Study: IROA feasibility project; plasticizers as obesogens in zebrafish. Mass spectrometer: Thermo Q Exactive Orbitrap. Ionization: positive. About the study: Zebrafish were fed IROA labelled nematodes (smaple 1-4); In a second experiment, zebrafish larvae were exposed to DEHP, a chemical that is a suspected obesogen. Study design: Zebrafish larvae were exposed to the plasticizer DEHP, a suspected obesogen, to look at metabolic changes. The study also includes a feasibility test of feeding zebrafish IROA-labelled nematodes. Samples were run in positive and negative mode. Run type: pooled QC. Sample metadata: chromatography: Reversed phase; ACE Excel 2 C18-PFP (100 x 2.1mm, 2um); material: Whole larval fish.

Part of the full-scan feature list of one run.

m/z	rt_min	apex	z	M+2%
99.055	17.02	1.4e7	-	-
83.060	17.02	1.0e7	-	-
124.087	17.02	6.8e6	1	-
140.081	17.02	5.8e6	1	-
96.068	17.02	1.8e6	1	-
121.063	17.02	1.6e6	-	-
163.097	17.02	1.5e6	1	-
122.071	17.02	1.4e6	-	-
125.071	17.03	9.8e6	1	-
95.060	17.04	2.2e6	-	-
108.065	17.05	1.4e6	-	-
108.068	17.07	5.3e7	1	-
107.061	17.07	2.3e7	-	-
174.090	17.07	2.1e7	1	-
167.092	17.07	1.2e7	1	-
147.079	17.07	2.5e6	1	-
133.063	17.08	1.5e7	1	-
84.055	17.09	4.3e6	1	-
126.066	17.09	3.6e6	-	-
92.037	17.09	2.9e6	1	-
81.045	17.09	2.6e7	1	-
179.093	17.10	1.2e7	1	-
98.047	17.11	3.6e6	-	-
79.029	17.13	1.6e6	-	-
202.108	17.14	5.0e6	1	-
112.063	17.14	3.6e6	1	-
149.082	17.14	3.1e7	1	-
176.105	17.14	1.4e7	1	-
153.089	17.14	1.8e6	-	-
134.071	17.16	1.6e6	-	-
135.079	17.18	4.9e7	1	-
161.082	17.18	3.7e7	1	-
94.052	17.18	1.6e7	1	-
120.055	17.18	8.3e6	1	-
79.029	17.18	2.0e6	1	-
123.079	17.20	2.1e7	1	-
82.053	17.22	2.2e6	-	-
